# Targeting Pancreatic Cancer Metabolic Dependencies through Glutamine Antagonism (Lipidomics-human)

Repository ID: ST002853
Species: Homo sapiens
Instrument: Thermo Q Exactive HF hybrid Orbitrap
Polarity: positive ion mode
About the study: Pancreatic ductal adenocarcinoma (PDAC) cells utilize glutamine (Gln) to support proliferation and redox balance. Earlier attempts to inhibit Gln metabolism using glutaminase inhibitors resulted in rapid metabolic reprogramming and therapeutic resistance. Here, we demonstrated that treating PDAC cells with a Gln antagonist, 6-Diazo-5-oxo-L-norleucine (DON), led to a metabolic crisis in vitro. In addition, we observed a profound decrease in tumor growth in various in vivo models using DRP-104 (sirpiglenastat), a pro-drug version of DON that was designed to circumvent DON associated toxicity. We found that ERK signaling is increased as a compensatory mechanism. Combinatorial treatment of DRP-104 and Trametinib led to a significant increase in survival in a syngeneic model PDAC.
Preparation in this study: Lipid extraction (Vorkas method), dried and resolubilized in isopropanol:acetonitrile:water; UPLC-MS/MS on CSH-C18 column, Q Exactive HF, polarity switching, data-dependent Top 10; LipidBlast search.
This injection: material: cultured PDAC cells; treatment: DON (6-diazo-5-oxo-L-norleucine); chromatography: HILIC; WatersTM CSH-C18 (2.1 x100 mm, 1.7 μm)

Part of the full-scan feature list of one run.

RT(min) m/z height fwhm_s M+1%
5.22 183.1018 8.7e4 30 -
5.22 125.0824 7.9e4 211 -
5.22 196.0778 3.1e4 18 -
5.25 77.7635 2.7e4 10 -
5.25 77.7410 2.6e4 7 -
5.25 257.0563 2.2e4 30 -
5.27 235.0747 8.2e4 29 -
5.27 275.0814 3.8e4 29 -
5.27 121.5106 3.4e4 11 -
5.29 122.0603 2.9e4 16 -
5.32 124.0396 1.1e5 25 -
5.32 121.4650 3.0e4 8 -
5.34 241.1043 2.4e4 18 -
5.34 77.7408 2.4e4 12 -
5.36 121.5089 2.7e4 10 -
5.41 401.0029 2.2e4 15 -
5.41 286.9981 2.2e4 23 -
5.43 229.1547 6.9e4 37 -
5.43 212.0387 5.3e4 7 -
5.43 241.1048 2.7e4 12 -
5.45 121.4653 3.2e4 22 -
5.50 225.9480 1.5e5 105 -
5.50 212.1510 5.1e4 27 -
5.52 225.0846 1.2e5 22 -
5.52 185.0922 4.7e4 28 -
5.52 75.0561 2.6e4 20 -
5.57 233.1578 9.4e4 24 -
5.57 251.9887 4.6e4 26 -
5.57 422.1405 2.5e4 31 -
5.59 203.1028 1.7e5 26 7
5.59 157.0973 4.0e4 33 -
5.59 248.1603 3.3e4 22 -
5.59 213.0947 2.3e4 19 -
5.61 113.0349 4.2e4 12 -
5.63 233.9148 1.2e5 152 -
5.63 295.2570 5.8e4 45 -
5.63 212.1527 3.3e4 9 -
5.63 224.9531 2.2e4 59 -
5.65 72.0816 1.3e5 52 -
5.65 235.9130 9.8e4 173 -
5.65 268.2379 6.7e4 34 22
5.65 303.9250 6.6e4 80 -
5.65 236.0916 3.3e4 28 -
5.65 322.1062 2.4e4 29 -
5.68 117.0661 7.3e4 17 -
5.68 144.9501 3.4e4 11 -
5.70 77.7632 4.8e4 9 -
5.70 89.0716 4.6e4 22 -
5.70 198.0632 4.5e4 108 -
5.70 145.0134 4.0e4 5 -
5.72 268.0215 8.7e4 9 -
5.74 98.0718 1.8e5 5 -
5.74 302.9170 1.1e5 111 -
5.74 73.0768 1.0e5 5 -
5.74 112.0873 9.5e4 33 -
5.74 84.0563 5.5e4 7 -
5.74 136.0327 5.0e4 5 -
5.74 165.1137 5.0e4 211 -
5.74 101.0714 4.8e4 7 -
5.74 77.7415 4.1e4 17 -
5.74 131.0817 3.3e4 8 -
5.74 77.7291 3.3e4 22 -
5.74 189.1235 3.0e4 41 -
5.74 122.0715 3.0e4 19 -
5.74 128.0821 2.4e4 16 -
5.74 136.0868 2.3e4 39 -
5.77 121.5092 6.9e4 23 -
5.77 136.0904 6.9e4 15 -
5.77 77.7634 5.8e4 7 -
5.77 121.4867 4.6e4 11 -
5.77 152.0820 3.5e4 21 -
5.77 248.1698 2.4e4 77 -
5.79 359.2396 8.7e4 34 16
5.79 85.0767 7.0e4 34 -
5.79 121.4650 6.9e4 12 -
5.79 275.1459 6.2e4 21 -
5.79 77.7402 4.9e4 13 -
5.79 279.1588 2.8e4 64 -
5.79 212.0333 2.4e4 69 -
5.79 257.1494 2.2e4 40 -
5.81 226.2277 1.8e5 31 14
5.81 372.0770 1.7e5 20 13
5.81 282.1908 1.1e5 24 13
5.81 119.0355 6.6e4 19 -
5.81 202.9217 6.4e4 61 -
5.81 290.0854 6.1e4 19 -
5.81 121.5084 5.9e4 5 -
5.81 304.9149 4.7e4 30 -
5.81 105.9540 4.5e4 249 -
5.81 485.9493 3.5e4 13 -
5.81 234.9177 3.0e4 61 -
5.81 375.2135 2.6e4 20 -
5.81 347.2423 2.6e4 36 -
5.81 139.0501 2.5e4 13 -
5.81 120.0657 2.4e4 24 -
5.81 231.1203 2.2e4 43 -
5.83 247.1664 1.9e5 191 -
5.83 103.9558 9.1e4 151 -
5.83 121.4656 7.3e4 13 -
5.83 77.7625 5.3e4 5 -
5.83 77.7287 4.1e4 5 -
5.83 371.0808 4.0e4 21 -
5.83 267.0641 3.3e4 16 -
5.83 217.1044 3.2e4 9 -
5.83 237.9110 2.5e4 38 -
5.83 134.0548 2.5e4 11 -
5.83 284.1334 2.3e4 28 -
5.83 212.1644 2.2e4 36 -
5.86 136.0230 6.3e4 8 -
5.86 77.7401 6.1e4 12 -
5.86 294.0999 4.3e4 19 -
5.86 77.7743 4.3e4 19 -
5.86 171.1380 3.6e4 27 -
5.86 93.0216 2.9e4 20 -
5.86 271.9526 2.3e4 20 -
5.88 135.0305 8.0e4 20 -
5.88 253.2466 5.5e4 39 -
5.88 121.4433 4.0e4 17 -
5.88 219.1340 3.2e4 28 -
5.88 137.0309 3.1e4 20 -
5.88 133.9997 3.0e4 16 -
5.88 305.9230 2.8e4 66 -
5.88 225.1962 2.6e4 63 -
5.88 268.8930 2.2e4 61 -
5.90 121.5104 7.6e4 9 -
5.90 121.4667 7.2e4 8 -
5.90 77.7637 6.3e4 5 -
5.90 77.7302 4.1e4 5 -
5.90 260.1605 2.6e4 33 -
5.90 383.2171 2.3e4 25 -
5.90 77.7181 2.3e4 15 -
5.90 100.0221 2.2e4 24 -
5.90 178.0718 2.2e4 20 -
5.92 479.1907 1.0e5 21 22
5.92 77.7415 5.8e4 8 -
5.92 140.0299 5.0e4 20 -
5.92 121.5313 3.4e4 21 -
5.92 77.7643 3.3e4 16 -
5.92 329.0046 3.1e4 228 -
5.92 213.0484 2.2e4 16 -
5.92 192.9856 2.2e4 19 -
5.94 191.0485 1.5e5 21 -
5.94 212.1508 7.4e4 41 -
5.94 220.1761 6.4e4 20 -
5.94 145.0137 4.0e4 29 -
5.94 269.1873 3.7e4 17 -
5.94 97.0402 3.1e4 23 -
5.94 327.0075 3.0e4 122 -
5.94 192.0147 2.7e4 27 -
5.94 264.1440 2.7e4 27 -
5.94 244.1907 2.3e4 43 -
5.97 77.7743 3.8e4 27 -
5.97 485.9557 3.6e4 20 -
5.97 90.0555 3.5e4 13 -
5.97 121.5313 3.3e4 17 -
5.99 220.0581 6.2e4 13 -
5.99 90.0180 5.5e4 20 -
5.99 121.5079 4.8e4 5 -
5.99 222.1218 4.4e4 23 -
5.99 133.9986 3.0e4 17 -
5.99 209.0415 2.2e4 30 -
5.99 246.1142 2.2e4 23 -
6.01 77.7404 5.0e4 17 -
6.01 121.4869 4.2e4 9 -
6.03 305.1237 3.7e4 25 -
6.05 257.1129 1.6e5 20 10
6.05 103.9558 8.4e4 46 -
6.08 184.0970 1.0e5 23 -
6.08 81.0455 9.2e4 365 -
6.08 154.0259 5.7e4 13 -
6.08 99.0558 4.8e4 199 -
6.08 121.4419 2.9e4 17 -
6.08 324.0910 2.7e4 15 -
6.08 139.0501 2.5e4 15 -
6.08 264.0817 2.5e4 22 -
6.08 241.2033 2.4e4 32 -
6.10 166.9803 9.7e4 147 -
6.10 132.1020 8.2e4 34 -
6.10 176.0919 2.7e4 33 -
6.10 485.9486 2.7e4 5 -
6.10 258.0735 2.4e4 23 -
6.10 228.2070 2.3e4 54 -
6.12 136.0340 4.9e4 25 -
6.12 214.1549 2.8e4 20 -
6.14 212.0402 7.5e4 54 -
6.14 121.4653 4.9e4 11 -
6.14 77.7405 4.1e4 9 -
6.14 121.4431 2.4e4 15 -
6.16 136.0333 7.6e4 24 -
6.16 155.0584 3.7e4 17 -
6.16 186.1142 3.2e4 34 -
6.16 77.7292 2.8e4 29 -
6.16 77.7748 2.5e4 12 -
6.16 169.9859 2.3e4 17 -
6.19 126.0664 5.5e4 65 -
6.19 121.5104 4.6e4 8 -
6.19 77.7637 3.4e4 11 -
6.19 154.0720 2.9e4 15 -
6.19 276.1261 2.7e4 31 -
6.21 272.1600 1.1e5 27 -
